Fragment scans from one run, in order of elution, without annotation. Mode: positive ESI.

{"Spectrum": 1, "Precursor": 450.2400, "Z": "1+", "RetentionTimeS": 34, "mz_values": [150.0915, 164.1071, 194.1176, 198.1122, 230.1388, 253.1180, 263.1752, 291.1700, 293.1859, 311.1957, 330.2133, 366.2025, 396.2137, 450.2434], "intensity_values": [24, 28, 18, 22, 37, 18, 94, 34, 20, 18, 31, 100, 28, 23]}

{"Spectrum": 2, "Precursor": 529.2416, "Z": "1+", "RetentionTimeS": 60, "mz_values": [144.0808, 146.0600, 188.0706, 205.0973], "intensity_values": [3, 20, 100, 29]}

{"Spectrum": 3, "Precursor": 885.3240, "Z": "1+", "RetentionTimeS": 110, "mz_values": [120.0808, 157.0972, 166.0863, 185.0921, 263.1387, 350.1713], "intensity_values": [14, 60, 17, 45, 57, 100]}

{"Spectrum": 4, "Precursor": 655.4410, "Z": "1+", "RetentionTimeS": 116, "mz_values": [86.0965, 169.1339, 183.1491, 211.1441, 215.1392, 265.0847, 328.2227], "intensity_values": [17, 4, 16, 23, 100, 4, 96]}

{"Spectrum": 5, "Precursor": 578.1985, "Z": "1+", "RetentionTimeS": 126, "mz_values": [130.0649, 140.0706, 145.0761, 150.0549, 156.0768, 157.0761, 203.0815, 211.1442, 214.0710, 325.1180, 342.1450, 578.1985], "intensity_values": [4, 7, 3, 5, 6, 28, 100, 3, 7, 13, 27, 4]}

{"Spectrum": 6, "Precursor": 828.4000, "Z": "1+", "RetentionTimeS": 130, "mz_values": [85.0287, 152.0707, 164.1070, 194.1178, 212.1286, 229.1544, 230.1386, 261.1594, 291.1693, 342.2399, 420.2493, 450.2598, 468.2693, 792.3724], "intensity_values": [9, 8, 37, 27, 12, 24, 25, 41, 11, 13, 100, 26, 21, 8]}

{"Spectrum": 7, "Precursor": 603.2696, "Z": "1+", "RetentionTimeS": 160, "mz_values": [86.0965, 120.0808, 128.1070, 145.0285, 177.0547, 217.1336, 265.1544, 321.1808, 357.1810, 377.1826, 427.2074, 441.2025], "intensity_values": [6, 5, 11, 22, 100, 5, 15, 6, 4, 4, 7, 5]}

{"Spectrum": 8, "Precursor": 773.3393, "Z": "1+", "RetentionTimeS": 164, "mz_values": [119.0492, 146.0601, 147.0441, 174.0549, 192.0653, 203.1178, 204.1020, 218.1178, 274.1909, 275.1753, 292.2014, 438.2387, 627.3034, 773.3394], "intensity_values": [7, 23, 100, 9, 3, 7, 41, 4, 6, 5, 13, 9, 7, 37]}

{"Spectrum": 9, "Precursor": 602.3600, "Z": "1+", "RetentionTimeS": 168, "mz_values": [86.0965, 98.0600, 126.0550, 136.0757, 162.0546, 183.1493, 211.1441, 233.1282, 261.1229, 279.1331, 295.1647, 392.2181, 489.2707, 602.3563], "intensity_values": [59, 26, 24, 34, 9, 80, 65, 54, 33, 16, 20, 49, 100, 26]}

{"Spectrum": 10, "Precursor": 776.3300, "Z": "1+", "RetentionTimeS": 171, "mz_values": [119.0489, 145.0282, 147.0440, 177.0547, 203.1185, 204.1020, 274.1906, 275.1750, 292.2013, 438.2393, 542.1987, 613.2769, 630.3015, 776.3353], "intensity_values": [8, 6, 100, 41, 7, 61, 5, 7, 7, 6, 6, 9, 27, 46]}

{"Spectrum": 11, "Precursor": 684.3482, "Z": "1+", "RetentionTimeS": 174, "mz_values": [86.0965, 119.0493, 147.0441, 203.1179, 204.1020, 218.1183, 274.1915, 292.2018, 438.2388, 538.3126, 684.3498], "intensity_values": [8, 3, 100, 10, 38, 6, 8, 7, 4, 9, 54]}

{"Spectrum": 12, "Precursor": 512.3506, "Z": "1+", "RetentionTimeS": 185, "mz_values": [86.0966, 143.1180, 171.1131, 183.1494, 229.1550, 342.2397], "intensity_values": [28, 8, 9, 3, 100, 5]}

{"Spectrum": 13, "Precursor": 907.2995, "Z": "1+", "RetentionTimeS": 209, "mz_values": [162.0546, 177.0548, 205.0473, 270.3078, 348.6936, 425.1176, 455.1316, 469.1484, 526.5002, 907.3035], "intensity_values": [4, 5, 100, 3, 3, 5, 34, 15, 3, 26]}

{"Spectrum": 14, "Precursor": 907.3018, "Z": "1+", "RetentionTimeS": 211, "mz_values": [80.0979, 85.1202, 146.0604, 162.0551, 177.0544, 205.0477, 241.9930, 455.1321, 469.1482, 907.3000], "intensity_values": [5, 5, 7, 8, 10, 100, 5, 30, 9, 30]}

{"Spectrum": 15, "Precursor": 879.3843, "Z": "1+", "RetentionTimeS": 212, "mz_values": [109.0286, 145.0285, 177.0547, 248.1291, 291.0652, 323.0914, 394.1606, 411.1925, 422.1604, 439.1861, 587.2344, 615.2326, 692.3955], "intensity_values": [4, 31, 100, 5, 16, 44, 4, 5, 4, 39, 4, 15, 3]}

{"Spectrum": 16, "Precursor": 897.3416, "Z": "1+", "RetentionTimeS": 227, "mz_values": [106.0265, 137.0688, 242.0786, 243.0870, 256.0940, 287.1366, 463.1844, 897.3437], "intensity_values": [7, 5, 16, 4, 8, 20, 100, 60]}

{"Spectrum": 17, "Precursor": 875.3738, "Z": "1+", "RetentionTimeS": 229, "mz_values": [86.0967, 119.0497, 137.0590, 145.0285, 147.0439, 148.0475, 167.0698, 177.0547, 205.0473, 219.9442, 291.1349, 383.7661, 528.5467, 528.9874], "intensity_values": [9, 6, 8, 8, 40, 9, 13, 95, 100, 7, 8, 6, 7, 7]}

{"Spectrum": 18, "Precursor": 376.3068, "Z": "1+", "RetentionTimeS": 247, "mz_values": [86.0971, 88.9297, 173.1169, 195.1372, 211.1414, 218.1539, 263.1380, 277.7793, 295.2247, 298.7892, 368.2480], "intensity_values": [12, 11, 21, 33, 8, 22, 100, 11, 11, 10, 9]}

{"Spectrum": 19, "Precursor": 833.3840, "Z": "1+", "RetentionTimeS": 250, "mz_values": [145.0285, 177.0547, 213.1277, 265.1545, 291.1333, 441.2018, 485.0903, 746.7999], "intensity_values": [16, 100, 77, 52, 4, 41, 3, 3]}

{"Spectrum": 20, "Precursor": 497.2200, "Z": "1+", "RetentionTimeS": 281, "mz_values": [380.3163, 422.1689, 465.1892, 497.2145], "intensity_values": [14, 7, 12, 100]}

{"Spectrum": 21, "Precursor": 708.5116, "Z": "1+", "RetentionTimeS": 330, "mz_values": [327.0781, 383.1405, 439.2032, 495.2658, 551.3282, 607.3914, 663.4536], "intensity_values": [9, 26, 52, 100, 51, 64, 46]}

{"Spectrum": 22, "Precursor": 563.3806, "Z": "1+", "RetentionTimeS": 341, "mz_values": [97.1011, 154.0833, 186.1232, 188.0681, 397.1714, 416.3145, 450.2947, 563.3767], "intensity_values": [1, 1, 1, 14, 1, 9, 15, 100]}

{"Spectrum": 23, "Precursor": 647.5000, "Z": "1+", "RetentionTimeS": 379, "mz_values": [113.0439, 201.8917, 313.2718, 324.1457, 335.2196, 367.1087, 391.2460, 423.1727, 429.0183, 479.2350, 535.2979, 591.3598, 647.5005], "intensity_values": [2, 2, 3, 2, 29, 12, 15, 23, 2, 30, 40, 35, 100]}

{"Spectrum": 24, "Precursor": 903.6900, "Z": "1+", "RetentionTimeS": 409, "mz_values": [164.1792, 335.2192, 382.2933, 507.3284, 547.3578, 591.4576, 647.4448, 790.7268, 903.6971], "intensity_values": [6, 50, 6, 22, 14, 14, 40, 7, 100]}

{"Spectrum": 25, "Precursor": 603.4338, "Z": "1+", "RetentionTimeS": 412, "mz_values": [323.1956, 325.2115], "intensity_values": [88, 100]}

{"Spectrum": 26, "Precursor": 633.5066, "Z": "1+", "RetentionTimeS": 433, "mz_values": [209.1151, 249.1461, 349.2353, 633.5067], "intensity_values": [4, 19, 75, 100]}

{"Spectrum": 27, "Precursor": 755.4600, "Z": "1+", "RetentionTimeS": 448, "mz_values": [77.8878, 83.1189, 85.1037, 124.9373, 156.9639, 196.9951, 300.9947, 325.2099, 453.2393, 462.6513, 475.2206, 755.4597], "intensity_values": [2, 2, 2, 2, 15, 3, 2, 16, 8, 2, 25, 100]}

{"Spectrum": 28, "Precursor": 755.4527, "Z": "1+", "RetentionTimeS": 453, "mz_values": [91.9300, 124.9378, 156.9642, 196.9948, 297.0511, 325.2110, 381.0123, 399.3395, 453.2402, 454.8772, 475.2193, 717.3104, 755.4626], "intensity_values": [4, 5, 21, 5, 3, 23, 3, 4, 12, 3, 26, 4, 100]}

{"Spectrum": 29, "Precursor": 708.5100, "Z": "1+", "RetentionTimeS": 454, "mz_values": [327.0782, 383.1414, 439.2038, 495.2662, 496.2682, 497.2737, 551.3291, 553.3367, 607.3917, 640.5014, 663.4551], "intensity_values": [11, 28, 52, 100, 4, 5, 53, 3, 53, 23, 36]}

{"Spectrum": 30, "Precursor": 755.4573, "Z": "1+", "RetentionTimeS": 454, "mz_values": [124.9373, 156.9640, 174.9214, 211.9317, 248.2566, 325.2128, 381.8800, 453.2371, 475.2210, 600.4974, 615.7894, 755.4599], "intensity_values": [3, 21, 2, 2, 2, 25, 3, 14, 24, 4, 2, 100]}

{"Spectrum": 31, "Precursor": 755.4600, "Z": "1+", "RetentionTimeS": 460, "mz_values": [91.1293, 124.9375, 156.9640, 184.0744, 186.7808, 196.9949, 254.9087, 325.2120, 453.2387, 475.2202, 600.5059, 687.4458, 702.3512, 755.4604], "intensity_values": [1, 7, 23, 1, 1, 6, 1, 27, 14, 27, 1, 6, 1, 100]}

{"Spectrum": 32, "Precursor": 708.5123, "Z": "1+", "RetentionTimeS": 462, "mz_values": [327.0775, 383.1412, 439.2036, 495.2661, 551.3289, 607.3917, 663.4546], "intensity_values": [11, 26, 50, 100, 61, 64, 50]}

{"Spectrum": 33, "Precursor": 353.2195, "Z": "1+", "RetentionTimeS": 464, "mz_values": [83.0606, 124.0871, 148.0870, 230.1403], "intensity_values": [3, 13, 17, 100]}

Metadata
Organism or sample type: Zea mays
Acquired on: Q-Exactive
Preparation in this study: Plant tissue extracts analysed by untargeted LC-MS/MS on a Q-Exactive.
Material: seed
Time: time point T4
Treatment: uninoculated control
Project: Corn Time Laps II
Tags: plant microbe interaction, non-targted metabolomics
